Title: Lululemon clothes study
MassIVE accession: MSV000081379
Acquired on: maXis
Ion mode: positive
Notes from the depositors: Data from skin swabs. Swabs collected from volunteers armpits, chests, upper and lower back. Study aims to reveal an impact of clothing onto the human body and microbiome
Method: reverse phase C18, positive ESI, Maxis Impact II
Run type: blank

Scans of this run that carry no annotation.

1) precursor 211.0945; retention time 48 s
{"ions": [[211.0931, 100], [123.0407, 25], [194.8892, 22], [139.0741, 22], [165.0505, 22], [195.0616, 21], [194.0616, 20], [192.0914, 18], [153.0906, 17], [121.0607, 17], [195.0282, 15], [175.0567, 10]]}

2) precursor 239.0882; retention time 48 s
{"ions": [[163.0520, 100], [163.0774, 94], [98.0590, 91], [175.0251, 82], [181.0461, 70], [192.1383, 61], [192.8927, 48], [223.1432, 48]]}

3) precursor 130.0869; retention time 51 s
{"ions": [[130.0886, 100], [84.0452, 36], [84.0162, 27], [113.0611, 22], [112.9917, 13]]}

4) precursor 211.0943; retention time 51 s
{"ions": [[211.0928, 100], [149.0611, 46], [95.0883, 25], [169.1240, 23], [153.0758, 22], [167.0585, 20], [193.9700, 20], [133.1039, 19], [193.1223, 19], [195.1172, 19], [150.0627, 18], [176.1122, 17], [182.1894, 16], [166.0562, 16], [192.0969, 16], [136.0679, 12], [177.0411, 7], [122.1499, 5]]}

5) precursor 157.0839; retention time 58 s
{"ions": [[157.0814, 100], [95.0825, 28], [140.0835, 28], [135.0316, 27], [134.0130, 20], [112.0918, 20], [124.0568, 19], [139.0671, 15], [141.0941, 13]]}

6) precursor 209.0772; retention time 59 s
{"ions": [[149.0636, 100], [209.0807, 64], [146.9998, 25], [165.0978, 24], [192.0528, 24], [99.0456, 21], [191.1431, 20], [129.0796, 18], [193.0808, 17], [150.0944, 17], [173.1176, 16], [117.0539, 14]]}

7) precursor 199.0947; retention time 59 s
{"ions": [[199.0938, 100], [123.0453, 17], [93.0738, 17], [123.9504, 16], [154.0953, 14], [181.1267, 14], [153.0883, 14], [181.0463, 14], [188.0392, 14], [163.1081, 13], [169.1656, 13], [125.0481, 13], [181.0872, 12], [134.9415, 12], [163.0699, 10], [175.0174, 10], [165.0928, 10], [173.0837, 10], [139.0766, 10], [147.0796, 9], [137.0641, 8], [151.0745, 7]]}

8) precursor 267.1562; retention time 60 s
{"ions": [[267.1578, 100], [95.0884, 34], [153.0932, 29], [262.8911, 29], [230.0471, 27], [135.0803, 26], [165.0468, 25], [205.0178, 25], [251.0923, 25], [206.1085, 22], [233.0623, 22], [249.1427, 22], [205.1091, 20], [167.1076, 19], [250.0080, 19], [224.0308, 18], [88.0483, 17], [215.1281, 14], [251.1460, 13]]}

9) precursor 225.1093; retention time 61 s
{"ions": [[225.1100, 100], [115.0439, 21], [95.0860, 20], [167.0665, 19], [109.0992, 16], [124.0525, 15], [191.1434, 15], [181.0839, 14], [191.1104, 14], [107.0867, 13], [177.0600, 12], [207.0876, 12], [215.1020, 12], [166.0924, 10], [109.0306, 10]]}

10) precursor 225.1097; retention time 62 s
{"ions": [[225.1089, 100], [177.0547, 29], [95.0497, 28], [209.0654, 28], [97.0678, 26], [209.1446, 25], [196.1342, 24], [212.9984, 24], [208.0976, 23], [167.0691, 22], [207.0532, 20], [173.1284, 19], [170.1229, 18], [189.0922, 18], [209.1043, 17], [170.9968, 16], [173.0969, 16], [207.0189, 11]]}

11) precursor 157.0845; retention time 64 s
{"ions": [[157.0866, 100], [112.0118, 36], [129.0209, 32], [133.0509, 32], [121.0696, 30], [138.0522, 27], [141.0911, 27], [111.0423, 26], [85.0674, 25], [109.0659, 25], [111.0066, 25], [101.0636, 23], [81.0709, 23], [97.0639, 23], [137.0223, 22], [139.0790, 22], [141.0588, 22], [142.0373, 21], [98.9862, 17], [110.9751, 17], [110.1083, 16], [112.1046, 13]]}

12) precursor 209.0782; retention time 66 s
{"ions": [[209.0792, 100], [163.1083, 21], [190.9976, 20], [149.0595, 18], [159.0668, 17], [193.1282, 17], [207.0418, 16], [188.0777, 15], [95.0866, 15], [200.0696, 15], [190.0932, 14], [157.0813, 13], [123.0830, 11], [191.1049, 11], [162.0063, 10], [173.1022, 10]]}

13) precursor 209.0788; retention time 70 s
{"ions": [[209.0807, 100], [149.0613, 41], [167.0383, 34], [133.0996, 25], [163.0905, 18], [191.0967, 18], [162.0900, 16], [151.1090, 13]]}

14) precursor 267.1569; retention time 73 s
{"ions": [[97.1001, 100], [124.0390, 97], [191.0936, 92], [157.0934, 82], [209.0781, 79], [251.1323, 79], [192.1466, 66], [249.1363, 66], [117.0884, 63], [221.1871, 63], [243.9986, 63], [204.1204, 55], [231.0871, 55], [207.9853, 53], [265.1689, 50], [197.1197, 47], [165.0390, 32]]}

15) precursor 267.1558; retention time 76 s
{"ions": [[267.1540, 100], [109.0554, 24], [186.9838, 24], [83.0861, 23], [249.1458, 23], [252.0651, 22], [97.0638, 21], [166.0460, 21], [251.1617, 21], [226.9554, 17], [265.1333, 17], [88.9719, 16], [115.0780, 16], [165.0928, 14], [183.0992, 13], [249.0735, 12]]}

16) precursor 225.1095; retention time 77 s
{"ions": [[225.1092, 100], [149.0934, 28], [183.1019, 28], [155.0732, 27], [187.0464, 27], [159.9468, 23], [207.1406, 22], [159.1218, 22], [181.0408, 20], [127.0760, 19], [208.9946, 19], [209.0724, 17], [184.9903, 14], [109.1157, 10], [203.9157, 10], [206.1656, 9], [123.0717, 8]]}

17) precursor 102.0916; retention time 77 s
{"ions": [[102.0901, 100], [84.0801, 18], [99.5357, 14], [90.5227, 8]]}

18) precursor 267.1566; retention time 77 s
{"ions": [[267.1583, 100], [235.1525, 35], [249.0766, 29], [167.0921, 27], [207.0931, 25], [135.1011, 21], [245.0387, 21], [245.1042, 20], [265.1430, 20], [205.0291, 19], [199.0734, 17], [251.2279, 17], [215.0170, 17], [191.1046, 16], [143.0953, 15], [251.0859, 15], [209.0868, 14], [251.1774, 14], [231.1296, 13], [249.1566, 13], [168.0769, 12], [165.0365, 11]]}

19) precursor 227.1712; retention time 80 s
{"ions": [[114.0914, 100], [167.0717, 15], [193.0839, 12], [125.0972, 11], [127.1458, 11], [101.0216, 10], [191.0939, 10], [209.1533, 10], [177.0600, 10], [200.0752, 10], [211.0787, 9], [149.0984, 8], [178.0790, 8], [169.1218, 7], [181.0840, 6], [183.0294, 6]]}

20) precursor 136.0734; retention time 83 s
{"ions": [[136.0730, 100], [135.1034, 18], [136.0448, 16]]}

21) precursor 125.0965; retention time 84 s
{"ions": [[125.0980, 100], [107.0880, 70], [97.0070, 21], [111.0444, 20]]}

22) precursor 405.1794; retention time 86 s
{"ions": [[245.0713, 100], [199.0625, 52], [263.0814, 30], [235.0849, 28], [405.1736, 25], [264.0837, 23], [263.1244, 22], [359.1665, 22], [131.0742, 22], [217.0767, 19], [295.1934, 19], [387.1136, 19], [103.0677, 18], [281.1379, 18], [341.1829, 18], [183.0960, 18], [215.0353, 17], [285.1020, 17], [286.1049, 17], [227.0552, 16], [293.1747, 16], [239.0815, 16]]}

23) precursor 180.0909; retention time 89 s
{"ions": [[171.0833, 100], [162.0838, 54], [144.1215, 45], [95.0496, 32], [135.9450, 32], [147.0578, 32], [143.1048, 26], [164.0963, 24]]}

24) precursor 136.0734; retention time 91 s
{"ions": [[136.0754, 100], [135.0872, 15], [135.0525, 7]]}

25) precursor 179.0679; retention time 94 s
{"ions": [[123.0804, 100], [99.0851, 91], [122.9523, 87], [139.0928, 87], [153.1300, 87], [97.9939, 78], [125.0524, 75], [125.0991, 75], [143.0976, 72], [160.0751, 69], [159.9668, 59], [147.0407, 31]]}

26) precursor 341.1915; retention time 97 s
{"ions": [[183.0993, 100], [181.0861, 60], [184.1004, 55], [251.1303, 25], [181.0431, 23], [249.1051, 20], [137.1178, 19], [185.0961, 18], [223.1078, 16], [322.1622, 16], [297.1702, 14], [227.0096, 13], [225.1112, 12], [339.1848, 12], [326.1025, 11], [183.7844, 10]]}

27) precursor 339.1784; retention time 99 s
{"ions": [[181.0842, 100], [183.0995, 43], [287.1289, 23], [179.0582, 22], [181.1401, 22], [155.1105, 20], [337.1057, 20], [101.0595, 19], [225.1148, 18], [320.1992, 18], [264.0838, 16], [294.1191, 16], [199.0650, 10]]}

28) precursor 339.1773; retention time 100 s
{"ions": [[181.0830, 100], [183.1005, 64], [182.0863, 44], [179.0659, 38], [194.0753, 27], [191.0438, 27], [203.0575, 24], [317.0385, 22], [177.0569, 21], [199.0197, 21], [233.0741, 21], [285.1511, 20], [112.0832, 19], [337.1067, 19], [215.0723, 17], [323.1918, 16], [287.1622, 16], [180.0666, 15], [248.1093, 15], [291.1412, 15], [337.0566, 15], [155.0879, 14]]}

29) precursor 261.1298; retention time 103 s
{"ions": [[261.1311, 100], [188.1405, 32], [233.0735, 25], [175.0518, 22], [208.0488, 22], [135.1128, 22], [207.1020, 21], [214.1393, 20], [239.0656, 20], [189.1169, 19], [246.1501, 19], [251.0641, 19], [245.1014, 18], [125.0593, 17], [243.2126, 16], [125.0950, 15], [243.1598, 14], [214.7546, 8], [244.1638, 8], [245.2105, 6]]}

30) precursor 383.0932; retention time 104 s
{"ions": [[383.0910, 100], [183.1076, 45], [206.0859, 35], [223.0889, 34], [225.0756, 28], [306.1006, 25], [225.1109, 24], [239.0503, 24], [275.1195, 23], [180.0537, 20], [185.1017, 20], [211.1193, 20], [294.0956, 20], [197.0769, 19], [199.0512, 19], [255.0622, 19], [257.0891, 19], [363.2807, 19], [226.1075, 18], [267.1546, 18], [313.0663, 18], [209.0756, 17]]}

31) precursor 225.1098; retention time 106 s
{"ions": [[225.1099, 100], [183.0722, 32], [151.0401, 31], [209.1579, 29], [208.1376, 28], [207.0673, 26], [192.0252, 25], [218.0530, 24], [113.0976, 23], [180.1470, 23], [181.1695, 23], [125.0948, 22], [182.0793, 22], [179.0208, 20], [145.1010, 19], [209.1242, 19], [112.0855, 17], [209.1904, 14], [109.0991, 11], [186.8994, 9]]}

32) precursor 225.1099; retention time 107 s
{"ions": [[225.1104, 100], [149.1320, 14], [206.9902, 13], [209.0749, 12], [183.1000, 11], [111.0860, 11], [207.1157, 11], [169.1187, 11], [209.1528, 11], [123.0825, 10], [221.0328, 9], [151.1084, 9], [207.1414, 8], [137.0219, 7], [173.1226, 7], [208.0970, 7], [209.1757, 7]]}

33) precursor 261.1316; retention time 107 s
{"ions": [[261.1290, 100], [207.1329, 32], [95.0824, 24], [161.1274, 22], [188.1290, 21], [212.9890, 20], [244.0480, 19], [139.0997, 18], [149.0931, 18], [247.0469, 18], [101.0653, 17], [110.9790, 17], [227.1530, 17], [183.1016, 16], [215.0342, 16], [179.1137, 15], [225.0748, 15], [225.1106, 15], [242.1415, 15], [197.0439, 14], [245.0788, 14], [121.0802, 12]]}

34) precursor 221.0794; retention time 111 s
{"ions": [[221.0791, 100], [186.1271, 54], [184.0517, 32], [185.1259, 26], [179.0635, 17], [205.0463, 17], [209.0235, 17], [205.1262, 16], [203.0437, 15], [211.1248, 9], [212.0866, 9]]}

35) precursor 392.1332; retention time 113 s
{"ions": [[303.0876, 100], [195.0670, 27], [237.0708, 22], [233.0791, 21], [257.1139, 21], [97.0303, 21], [246.0839, 21], [291.1039, 21], [347.1823, 21], [85.0359, 19], [254.1686, 19], [193.0862, 17], [299.2260, 17], [373.2078, 17], [165.0567, 16], [163.0341, 15], [179.0339, 15], [181.1023, 15], [305.0797, 15], [180.0907, 15], [181.0513, 15], [221.0771, 15]]}

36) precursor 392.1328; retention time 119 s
{"ions": [[303.0880, 100], [304.0901, 36], [151.0413, 33], [303.0434, 22], [300.1063, 15], [153.1305, 13], [115.0783, 12], [215.0760, 12], [241.1118, 11], [181.0520, 11], [288.0685, 11], [217.0842, 10], [161.0523, 10], [165.0574, 10], [189.0569, 9], [215.1140, 9], [224.1028, 9], [287.0722, 9], [303.1395, 9], [123.0455, 9], [193.0537, 9], [209.0758, 9]]}

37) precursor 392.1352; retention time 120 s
{"ions": [[303.0854, 100], [223.0943, 66], [304.0927, 46], [151.0410, 34], [97.0306, 22], [165.0582, 20], [223.0574, 20], [288.2034, 20], [373.1088, 20], [173.1153, 19], [194.1314, 19], [277.0387, 19], [181.0518, 18], [189.0594, 18], [217.0840, 18], [109.0265, 17], [153.0491, 17], [168.1391, 17], [182.0527, 17], [211.0701, 17], [215.0612, 16], [261.0734, 16]]}

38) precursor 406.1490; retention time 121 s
{"ions": [[303.0877, 100], [151.0322, 27], [304.0911, 25], [104.0704, 17], [123.0408, 17], [189.0629, 16], [272.0590, 16], [343.0688, 16], [207.0932, 16], [99.0595, 14], [223.1014, 13], [139.0413, 13], [187.1201, 13], [406.1504, 13], [207.1161, 12], [263.1106, 12], [404.1201, 12], [404.2283, 12], [217.0397, 11], [403.2079, 11], [173.0588, 11], [247.1601, 11]]}

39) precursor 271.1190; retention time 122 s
{"ions": [[271.1196, 100], [229.1086, 27], [253.1456, 17], [114.0931, 15], [225.9844, 15], [215.0609, 15], [212.0727, 14], [235.0945, 14], [209.1214, 13], [237.1356, 13], [255.1605, 13], [146.9951, 13], [169.0905, 12], [241.8787, 11], [189.0017, 11], [228.1123, 11], [125.0949, 10], [137.0571, 10], [237.1049, 10], [183.0669, 8], [235.1403, 8], [261.0312, 7]]}

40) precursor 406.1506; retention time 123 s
{"ions": [[303.0862, 100], [104.0685, 22], [304.0909, 20], [151.0353, 12], [104.0555, 11], [173.0618, 10], [223.0924, 10], [368.1853, 8], [406.1517, 7], [195.0783, 7], [215.0695, 7], [285.0941, 7], [214.1098, 7], [153.0414, 6], [177.0597, 6], [239.0712, 6], [147.0505, 6], [283.0601, 6], [239.0788, 6], [205.0861, 6], [104.0867, 5], [175.0199, 5]]}

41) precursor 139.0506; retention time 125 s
{"ions": [[111.0235, 100], [82.9906, 90], [97.0695, 54], [94.0618, 43], [102.9661, 43], [111.0079, 42], [110.9162, 38], [111.0819, 35], [100.9993, 32], [120.9813, 30]]}

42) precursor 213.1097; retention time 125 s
{"ions": [[213.1093, 100], [123.0738, 27], [183.0559, 26], [156.0219, 23], [137.0639, 22], [133.0142, 22], [167.0655, 21], [150.0602, 19], [160.9961, 18], [131.9712, 17], [195.1056, 17], [154.0654, 17], [123.0451, 16], [179.0979, 15], [181.1425, 15], [183.1340, 15], [195.1366, 15], [177.1603, 12], [183.0990, 8], [159.9769, 4]]}

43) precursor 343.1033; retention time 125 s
{"ions": [[181.0511, 100], [211.0736, 58], [183.0678, 55], [107.0474, 48], [177.0543, 47], [193.0469, 47], [85.0268, 45], [109.0283, 45], [171.1006, 45], [123.0434, 44], [166.0869, 44], [291.0985, 44], [139.0388, 42], [199.0592, 42], [163.0341, 41], [183.0975, 41], [295.0963, 41], [163.0741, 40], [340.0835, 40], [199.0985, 38], [212.0770, 38], [116.0391, 37]]}

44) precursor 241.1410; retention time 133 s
{"ions": [[241.1418, 100], [143.1105, 21], [207.1329, 19], [123.0715, 17], [179.1484, 17], [203.0972, 17], [109.0663, 16], [207.0956, 16], [223.0954, 16], [201.0956, 15], [111.0798, 15], [119.0509, 15], [239.0957, 14], [185.0822, 13], [224.1049, 13], [161.1527, 13], [167.1115, 13], [181.0941, 13], [164.0629, 12], [195.1003, 12], [197.1278, 12], [119.0813, 11]]}

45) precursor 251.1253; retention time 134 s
{"ions": [[251.1250, 100], [235.1004, 17], [211.0696, 7], [199.1266, 7], [245.7873, 7], [125.0591, 6], [223.1045, 6], [234.1243, 5], [99.0396, 5], [193.1223, 5], [159.0778, 5], [217.0454, 5], [127.0737, 4], [217.1136, 4], [233.1897, 4], [232.1539, 4], [195.0727, 4], [206.1197, 4], [239.0713, 4], [165.1617, 2]]}

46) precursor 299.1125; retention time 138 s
{"ions": [[185.0817, 100], [259.0648, 64], [277.0777, 52], [194.0539, 52], [181.0476, 43], [299.1151, 39], [124.9953, 34], [207.0013, 34], [208.0743, 34], [208.0455, 33], [161.0619, 32], [278.0931, 32], [111.0463, 31], [178.0734, 30], [98.9821, 29], [203.0208, 29], [95.0514, 28], [116.0692, 28], [207.0892, 28], [223.0556, 27], [239.0344, 27], [115.0886, 27]]}

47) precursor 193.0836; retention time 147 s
{"ions": [[193.0853, 100], [172.0764, 15], [107.0846, 13], [190.0133, 11], [167.1050, 10], [175.1122, 10], [177.0545, 9], [131.0830, 8], [129.0955, 4], [111.9654, 2]]}

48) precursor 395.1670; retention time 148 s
{"ions": [[393.2082, 100], [281.1404, 38], [225.1679, 28], [196.1034, 27], [302.1064, 27], [320.1136, 27], [263.0654, 25], [246.1311, 24], [151.0916, 24], [193.0821, 22], [335.1003, 22], [393.2687, 21], [200.0694, 21], [237.1049, 21], [184.0733, 20], [222.1509, 20], [226.1132, 20], [115.1122, 18], [261.0698, 18], [304.1278, 18], [376.1920, 18], [199.0605, 18]]}

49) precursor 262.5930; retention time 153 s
{"ions": [[227.1292, 100], [152.0601, 75], [227.0791, 71], [209.1542, 69], [244.1556, 69], [245.1389, 68], [183.0885, 66], [252.0999, 62], [191.1434, 60], [242.0832, 58], [95.0535, 54], [170.1169, 52], [218.0648, 52], [207.0215, 51], [175.0727, 49], [187.1146, 49], [135.0201, 48], [97.0422, 46], [228.1360, 46], [171.1224, 45], [256.2878, 45], [191.0469, 43]]}

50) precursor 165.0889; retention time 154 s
{"ions": [[165.0883, 100], [133.0511, 15], [149.0107, 14], [135.0432, 10], [109.0637, 10]]}

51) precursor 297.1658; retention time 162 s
{"ions": [[297.1646, 100], [101.0656, 26], [227.0606, 24], [271.1042, 24], [279.2005, 23], [155.0263, 22], [154.9915, 22], [155.1056, 22], [199.1101, 22], [281.0437, 22], [184.0897, 21], [191.1544, 21], [209.1503, 21], [225.1351, 21], [187.0929, 20], [208.0832, 20], [177.0891, 19], [211.1394, 19], [263.1621, 19], [157.0939, 18], [205.1177, 18], [225.1035, 18]]}

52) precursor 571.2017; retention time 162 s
{"ions": [[181.0495, 100], [343.1001, 38], [325.1584, 28], [182.0530, 25], [267.1656, 23], [339.1770, 22], [323.1404, 22], [325.0911, 21], [319.1198, 20], [325.1277, 16], [320.1245, 15], [241.0850, 14], [283.1523, 14], [391.1747, 14], [337.1249, 13], [212.1273, 13], [257.1559, 13], [263.1528, 13], [345.6522, 13], [474.1150, 13], [215.0698, 12], [133.0604, 12]]}

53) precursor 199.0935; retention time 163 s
{"ions": [[199.0945, 100], [183.1054, 37], [153.0974, 24], [154.1326, 23], [145.0484, 19], [137.0597, 17], [155.0661, 16], [182.2086, 15], [149.0620, 14], [181.0572, 14], [181.1216, 14], [128.0750, 13], [181.0840, 13], [109.0639, 13]]}

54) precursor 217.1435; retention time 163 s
{"ions": [[173.0817, 100], [199.1384, 42], [137.0633, 41], [201.0455, 41], [117.0735, 40], [101.0584, 38], [199.0928, 38], [187.0767, 36], [193.0369, 35], [83.0481, 34], [111.0507, 34], [156.1392, 31], [180.0270, 31], [129.0572, 30], [217.1427, 30], [171.1063, 29], [201.0680, 29], [137.0946, 28], [159.0768, 28], [127.0763, 27], [173.0472, 27], [89.0585, 26]]}

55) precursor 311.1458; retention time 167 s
{"ions": [[311.1453, 100], [309.1578, 53], [295.1257, 49], [278.1826, 45], [260.1371, 43], [120.0809, 40], [151.0410, 39], [170.0524, 38], [189.0945, 34], [300.1155, 33], [290.0956, 32], [109.1031, 31], [151.0764, 31], [251.1140, 30], [275.1725, 30], [309.1280, 29], [174.9697, 28], [203.0604, 28], [169.0825, 27], [177.1125, 27], [127.0725, 27], [251.1961, 27]]}

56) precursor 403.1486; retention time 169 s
{"ions": [[113.0712, 100], [383.1611, 22], [333.2497, 21], [241.1730, 20], [96.0501, 18], [125.0959, 18], [198.1108, 18], [308.0998, 18], [182.0498, 18], [291.1756, 17], [163.0343, 17], [305.0661, 17], [147.0844, 16], [384.2104, 16], [331.1659, 15], [373.0698, 15], [127.0738, 15], [221.0836, 15], [226.1101, 15], [239.1331, 15], [388.2377, 15], [81.0654, 14]]}

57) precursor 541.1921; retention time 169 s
{"ions": [[181.0508, 100], [343.1030, 34], [182.0453, 18], [283.1494, 18], [295.1096, 17], [297.1665, 15], [181.0722, 14], [285.1515, 13], [296.1924, 13], [267.1524, 12], [295.1473, 12], [417.1279, 12], [193.1279, 11], [189.0783, 11], [423.0812, 11], [153.0562, 10], [315.1553, 10], [367.1162, 10], [181.0761, 10], [219.0981, 10], [241.0524, 10], [297.1322, 10]]}

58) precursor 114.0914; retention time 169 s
{"ions": [[114.0924, 100], [114.1250, 12], [113.0998, 11], [114.0399, 8]]}

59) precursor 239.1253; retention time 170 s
{"ions": [[239.1249, 100], [178.0284, 37], [195.0896, 37], [172.0921, 35], [181.1481, 35], [166.1000, 32], [181.1193, 32], [163.0788, 31], [151.0818, 29], [197.1171, 29], [207.0588, 27], [221.1225, 27], [109.0534, 26], [161.1126, 26], [223.1345, 26], [165.0903, 24], [199.0679, 23], [153.0859, 22], [167.1333, 22], [83.0534, 20], [85.0600, 20], [141.0847, 20]]}

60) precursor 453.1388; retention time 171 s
{"ions": [[181.0497, 100], [343.1025, 33], [251.1258, 28], [301.1121, 27], [228.1240, 26], [164.1423, 24], [377.1236, 24], [368.1397, 23], [442.2260, 22], [271.0951, 22], [297.1323, 22], [345.1413, 22], [187.1446, 21], [219.1278, 21], [217.1178, 20], [221.1133, 20], [311.1169, 20], [163.0776, 20], [165.1031, 20], [197.0583, 20], [364.1576, 20], [421.1821, 20]]}

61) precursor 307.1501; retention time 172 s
{"ions": [[307.1522, 100], [243.1378, 24], [274.0796, 22], [249.1073, 21], [260.1601, 19], [243.1166, 19], [251.1964, 17], [289.1402, 17], [289.1165, 16], [103.0936, 16], [287.0715, 16], [95.0476, 15], [95.0845, 15], [123.0828, 15], [173.1334, 15], [203.1458, 15], [151.0769, 15], [181.0516, 15], [187.1091, 15], [209.0782, 15], [297.0367, 15], [305.1357, 15]]}

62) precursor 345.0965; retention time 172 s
{"ions": [[181.0505, 100], [97.0657, 17], [123.1181, 17], [145.0522, 17], [199.0621, 16], [182.0545, 15], [193.0521, 15], [293.1703, 14], [183.1046, 12], [165.0580, 11], [115.0353, 10], [190.0682, 10], [343.0966, 10], [151.0781, 10], [268.0924, 10], [81.0367, 9], [105.0684, 9], [147.0409, 9], [197.0750, 9], [233.0805, 9], [109.0284, 9], [119.0859, 9]]}

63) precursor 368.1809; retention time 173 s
{"ions": [[236.1406, 100], [218.1295, 31], [368.1788, 17], [237.1391, 13], [209.1478, 12], [191.1449, 11], [311.1485, 9], [351.1739, 9], [209.1140, 8], [231.1418, 8], [251.1712, 8], [101.0635, 8], [149.1299, 8], [251.0765, 8], [176.0754, 8], [217.1600, 8], [349.1982, 7], [165.0926, 6], [210.1508, 6], [280.2262, 6], [125.0236, 6], [137.0964, 6]]}
